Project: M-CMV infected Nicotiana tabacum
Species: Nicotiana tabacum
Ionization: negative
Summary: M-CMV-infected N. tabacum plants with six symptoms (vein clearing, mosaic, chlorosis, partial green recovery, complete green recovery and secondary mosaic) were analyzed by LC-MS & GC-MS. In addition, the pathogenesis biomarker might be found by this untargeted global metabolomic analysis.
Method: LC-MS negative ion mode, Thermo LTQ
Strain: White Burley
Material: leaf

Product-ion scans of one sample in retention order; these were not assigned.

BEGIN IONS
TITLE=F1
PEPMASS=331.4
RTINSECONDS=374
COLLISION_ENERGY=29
313.3 100
331.2 26
314.3 20
END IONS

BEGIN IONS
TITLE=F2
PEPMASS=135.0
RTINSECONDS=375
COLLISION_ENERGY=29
90.9 100
134.9 35
116.9 7
115.8 4
60.9 3
END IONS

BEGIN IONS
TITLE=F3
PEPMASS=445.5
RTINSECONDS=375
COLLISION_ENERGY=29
313.2 100
415.3 39
314.2 20
331.3 19
416.4 14
427.4 13
190.9 12
428.4 5
332.4 4
295.2 4
END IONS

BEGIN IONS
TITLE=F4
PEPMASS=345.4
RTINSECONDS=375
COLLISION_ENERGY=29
313.3 100
331.3 30
314.3 23
332.3 7
END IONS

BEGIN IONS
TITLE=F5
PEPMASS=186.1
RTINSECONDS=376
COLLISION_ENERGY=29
166.9 100
165.9 52
148.0 45
123.8 42
146.9 42
168.0 40
91.7 21
92.8 20
124.9 18
90.8 18
122.8 15
116.0 13
121.8 12
140.9 12
146.0 12
149.0 11
154.9 9
134.9 9
153.9 8
117.0 8
142.8 7
88.9 6
135.9 6
93.7 6
133.7 5
89.7 5
103.9 5
102.8 4
END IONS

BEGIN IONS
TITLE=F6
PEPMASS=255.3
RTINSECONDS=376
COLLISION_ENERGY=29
255.2 100
237.1 12
238.1 5
211.0 3
170.8 2
212.0 2
236.4 1
223.1 1
193.0 1
239.2 1
86.9 1
229.1 1
209.1 1
145.2 1
128.8 1
END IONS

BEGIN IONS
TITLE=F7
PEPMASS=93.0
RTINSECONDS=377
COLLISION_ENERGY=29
92.7 100
91.1 1
END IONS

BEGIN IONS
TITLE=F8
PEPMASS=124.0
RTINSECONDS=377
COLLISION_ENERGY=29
123.7 100
61.6 81
104.9 61
79.8 60
79.2 30
90.7 25
59.8 20
103.8 17
91.9 15
92.9 7
95.9 3
END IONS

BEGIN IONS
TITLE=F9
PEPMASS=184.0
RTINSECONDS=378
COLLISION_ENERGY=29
165.9 100
164.9 94
88.8 73
146.9 45
145.9 43
132.9 40
120.8 32
138.9 30
89.9 21
119.8 21
139.9 21
123.0 20
144.6 19
131.8 19
90.9 19
115.8 18
93.0 18
140.9 17
153.9 15
121.9 14
152.9 12
151.9 12
164.1 10
124.0 9
91.9 9
110.5 8
147.9 8
133.8 8
END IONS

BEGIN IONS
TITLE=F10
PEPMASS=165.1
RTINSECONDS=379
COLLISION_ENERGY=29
120.7 100
136.9 93
148.8 47
136.0 35
73.8 35
132.9 33
92.7 32
146.9 30
133.8 26
101.0 24
164.9 23
74.7 21
101.9 17
86.9 17
102.9 15
117.8 14
121.8 13
132.2 12
60.7 10
100.0 10
149.9 10
134.9 9
75.8 9
59.8 7
118.9 7
103.8 7
137.8 7
146.1 6
END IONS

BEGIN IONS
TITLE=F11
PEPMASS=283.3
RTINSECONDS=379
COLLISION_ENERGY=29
265.3 100
283.4 29
266.3 19
239.1 18
141.0 13
268.9 11
262.0 11
237.3 11
238.0 10
220.9 9
253.0 8
242.9 7
240.3 6
168.8 6
156.9 5
229.0 5
209.1 5
135.5 5
158.9 4
241.4 4
216.5 4
225.8 4
199.2 4
220.0 3
114.9 3
197.7 3
121.1 3
END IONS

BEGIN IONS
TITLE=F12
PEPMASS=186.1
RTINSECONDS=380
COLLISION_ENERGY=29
167.0 100
168.0 54
165.9 51
146.9 50
148.0 48
123.9 41
124.9 27
91.8 24
115.9 20
121.9 19
146.0 17
89.9 15
92.8 15
140.9 14
135.0 13
116.9 13
90.7 13
149.0 13
122.9 12
154.9 10
168.9 8
186.1 8
121.0 8
153.8 8
139.8 7
114.9 5
93.8 5
133.9 5
END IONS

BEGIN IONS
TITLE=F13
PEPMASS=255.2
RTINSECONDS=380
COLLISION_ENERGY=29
255.2 100
237.1 24
211.1 12
228.2 7
193.1 6
234.6 5
239.2 4
238.2 4
212.0 4
197.2 3
196.4 3
223.0 3
172.1 3
249.0 3
180.2 2
242.0 2
195.1 2
210.1 2
97.0 2
169.0 2
86.9 2
226.1 1
198.1 1
225.3 1
102.0 1
209.0 1
179.2 1
223.8 1
END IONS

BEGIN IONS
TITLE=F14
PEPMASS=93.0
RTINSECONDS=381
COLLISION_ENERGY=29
92.8 100
60.1 1
62.0 1
END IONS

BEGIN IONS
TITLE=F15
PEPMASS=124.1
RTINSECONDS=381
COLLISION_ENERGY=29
61.8 100
123.8 71
79.7 62
104.8 50
91.8 16
103.8 12
90.8 9
93.0 9
59.7 7
96.8 6
78.7 4
60.8 3
END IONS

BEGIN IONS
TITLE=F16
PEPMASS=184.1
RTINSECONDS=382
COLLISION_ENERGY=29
165.9 100
164.8 52
88.8 34
146.9 23
120.8 21
141.0 21
145.8 21
139.0 20
139.9 19
90.9 17
123.9 16
164.0 12
153.9 11
144.9 11
92.8 11
91.8 10
115.7 9
114.8 9
132.9 8
131.9 8
148.0 8
167.0 7
89.7 7
151.9 7
134.9 7
119.9 7
68.7 6
123.1 5
END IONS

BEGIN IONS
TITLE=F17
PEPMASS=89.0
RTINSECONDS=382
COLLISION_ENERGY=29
88.7 100
88.0 18
END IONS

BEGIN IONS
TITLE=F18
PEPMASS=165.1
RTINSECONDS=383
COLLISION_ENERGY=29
136.9 100
148.9 54
132.9 43
121.0 38
101.9 32
73.8 29
135.9 29
165.0 25
92.7 22
100.8 21
74.7 16
146.8 15
133.9 15
75.8 15
103.0 14
120.3 13
131.8 10
83.9 9
119.1 9
86.9 8
60.7 8
138.0 7
122.0 6
149.8 6
99.9 6
134.9 5
59.8 5
103.9 5
END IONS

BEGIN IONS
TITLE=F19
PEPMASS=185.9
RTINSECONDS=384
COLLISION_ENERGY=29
167.0 100
165.9 48
168.0 38
123.9 36
147.9 33
146.9 32
124.9 31
92.7 22
140.8 18
115.8 17
91.9 16
90.8 15
122.9 14
148.9 12
135.0 10
116.8 9
145.9 8
154.1 8
155.0 8
141.8 8
121.9 7
120.9 7
127.8 6
134.0 6
164.8 6
170.7 6
88.9 5
143.1 5
END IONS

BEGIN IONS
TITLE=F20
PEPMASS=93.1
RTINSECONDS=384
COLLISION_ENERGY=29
92.8 100
END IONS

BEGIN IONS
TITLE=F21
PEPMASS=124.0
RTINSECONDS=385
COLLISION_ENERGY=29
61.8 100
124.0 71
79.8 53
104.8 51
103.8 24
79.2 19
92.0 15
61.1 13
105.9 11
92.9 10
90.8 7
59.8 6
78.3 3
END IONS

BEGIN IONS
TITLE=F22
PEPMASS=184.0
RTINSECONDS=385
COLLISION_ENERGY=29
165.8 100
164.9 52
88.9 33
139.0 29
145.9 27
146.8 24
140.9 23
123.9 17
144.8 17
120.9 16
132.8 14
140.0 14
123.0 14
91.9 13
155.0 13
90.8 13
121.9 12
164.2 11
156.0 8
131.7 8
154.0 8
120.1 8
153.0 8
92.9 8
115.9 6
133.9 6
87.8 6
114.8 6
END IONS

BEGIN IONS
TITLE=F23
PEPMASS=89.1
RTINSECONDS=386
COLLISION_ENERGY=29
88.9 100
87.8 11
END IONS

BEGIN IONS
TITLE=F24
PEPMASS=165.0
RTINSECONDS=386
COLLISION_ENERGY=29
136.9 100
101.9 62
148.9 55
120.9 37
135.9 36
132.9 33
74.8 27
73.8 26
92.9 22
164.9 22
146.8 19
102.9 18
100.8 17
131.8 10
99.9 10
75.8 10
145.8 9
60.9 9
60.0 8
122.0 7
134.9 7
133.8 7
106.0 7
92.0 7
120.0 7
118.0 6
84.8 6
119.0 6
END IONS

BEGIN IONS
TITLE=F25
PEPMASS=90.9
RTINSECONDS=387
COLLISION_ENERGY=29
90.8 100
88.9 1
END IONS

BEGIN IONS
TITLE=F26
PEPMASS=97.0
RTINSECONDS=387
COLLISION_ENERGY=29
96.6 100
52.8 3
END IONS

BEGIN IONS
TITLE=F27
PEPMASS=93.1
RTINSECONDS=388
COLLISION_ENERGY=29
93.0 100
60.9 1
73.9 1
END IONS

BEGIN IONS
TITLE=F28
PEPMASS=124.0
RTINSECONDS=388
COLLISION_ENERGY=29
61.7 100
79.8 73
123.8 66
104.8 57
103.8 18
78.7 11
105.9 5
91.8 5
92.8 4
59.8 3
END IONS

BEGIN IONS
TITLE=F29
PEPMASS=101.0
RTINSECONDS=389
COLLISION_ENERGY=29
100.8 100
81.7 3
98.9 1
END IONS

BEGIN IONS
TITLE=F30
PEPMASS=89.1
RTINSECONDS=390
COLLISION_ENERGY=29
88.7 100
END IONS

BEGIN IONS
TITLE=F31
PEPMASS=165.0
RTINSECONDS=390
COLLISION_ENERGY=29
136.8 100
101.8 59
148.9 39
120.8 37
73.9 25
132.8 25
135.8 23
74.9 21
164.8 19
100.9 15
92.8 15
102.9 14
117.8 11
146.9 10
99.9 10
86.9 9
131.8 9
133.9 9
60.8 9
75.9 7
134.9 6
59.9 6
104.9 6
118.9 6
145.9 6
105.9 5
119.9 5
147.9 4
END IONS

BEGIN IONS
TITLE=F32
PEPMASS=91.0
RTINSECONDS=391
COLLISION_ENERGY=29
90.7 100
71.9 1
END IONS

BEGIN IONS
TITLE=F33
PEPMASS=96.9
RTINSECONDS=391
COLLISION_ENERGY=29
96.8 100
52.6 3
END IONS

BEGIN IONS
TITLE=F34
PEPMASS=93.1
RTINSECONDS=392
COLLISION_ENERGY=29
92.8 100
73.9 1
74.9 1
END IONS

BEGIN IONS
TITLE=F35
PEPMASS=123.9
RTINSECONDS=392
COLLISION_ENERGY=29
61.7 100
79.6 79
123.8 58
104.9 27
91.7 12
103.9 12
59.7 9
105.8 8
92.6 6
90.7 4
END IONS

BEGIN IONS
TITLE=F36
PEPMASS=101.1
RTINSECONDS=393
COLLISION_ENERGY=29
72.8 100
81.8 74
73.9 8
END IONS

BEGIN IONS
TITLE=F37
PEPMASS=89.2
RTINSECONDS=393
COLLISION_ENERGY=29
74.9 100
END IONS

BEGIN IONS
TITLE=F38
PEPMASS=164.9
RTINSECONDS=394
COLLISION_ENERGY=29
136.9 100
101.8 66
148.7 55
120.9 41
73.5 33
74.8 33
165.0 29
135.9 29
147.0 28
132.9 27
100.9 23
102.9 17
92.7 11
86.9 11
60.8 10
134.9 10
131.9 9
75.8 9
117.9 9
118.8 8
58.7 7
121.7 7
134.1 6
59.7 5
83.8 5
104.9 5
114.9 5
146.0 5
END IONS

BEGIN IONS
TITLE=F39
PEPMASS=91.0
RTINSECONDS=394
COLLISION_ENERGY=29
90.7 100
89.8 12
END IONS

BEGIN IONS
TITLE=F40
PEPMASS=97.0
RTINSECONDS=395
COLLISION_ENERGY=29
96.7 100
52.7 3
END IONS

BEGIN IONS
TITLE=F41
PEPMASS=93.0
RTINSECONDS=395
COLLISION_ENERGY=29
92.8 100
60.7 1
71.9 1
END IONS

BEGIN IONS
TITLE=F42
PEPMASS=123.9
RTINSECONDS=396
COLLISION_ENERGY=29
61.8 100
123.8 50
79.8 44
104.8 26
79.1 19
103.9 15
91.7 6
59.7 4
92.8 4
END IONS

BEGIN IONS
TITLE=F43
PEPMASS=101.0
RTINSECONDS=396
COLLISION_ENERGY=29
100.8 100
81.8 3
END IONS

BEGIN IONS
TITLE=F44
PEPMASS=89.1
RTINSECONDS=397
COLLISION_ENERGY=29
88.8 100
74.9 1
74.0 1
END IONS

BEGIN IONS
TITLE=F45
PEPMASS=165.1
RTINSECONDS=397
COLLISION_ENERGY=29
102.0 100
136.9 95
148.9 74
136.1 69
121.0 47
133.0 36
165.1 28
74.8 25
73.8 24
102.9 24
92.8 20
147.0 17
100.9 17
121.8 17
133.9 15
118.1 14
132.0 14
60.8 12
134.9 11
59.7 11
90.8 10
120.1 9
118.9 9
75.8 8
86.9 8
91.9 7
104.0 7
72.8 6
END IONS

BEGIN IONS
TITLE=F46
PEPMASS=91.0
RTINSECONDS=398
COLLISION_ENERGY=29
90.7 100
89.9 9
END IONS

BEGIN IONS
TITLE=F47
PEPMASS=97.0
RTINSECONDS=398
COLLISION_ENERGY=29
96.7 100
52.8 4
END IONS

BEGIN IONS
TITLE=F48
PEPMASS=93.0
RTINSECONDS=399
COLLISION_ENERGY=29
92.9 100
91.9 8
END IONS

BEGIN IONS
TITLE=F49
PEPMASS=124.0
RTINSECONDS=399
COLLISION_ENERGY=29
61.7 100
79.8 55
123.9 36
79.2 14
104.9 13
103.9 6
91.9 5
END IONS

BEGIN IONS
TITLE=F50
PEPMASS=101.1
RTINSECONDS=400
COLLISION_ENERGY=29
100.8 100
81.9 2
82.8 1
END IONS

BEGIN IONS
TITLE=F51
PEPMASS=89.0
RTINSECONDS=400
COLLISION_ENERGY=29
88.8 100
88.0 16
END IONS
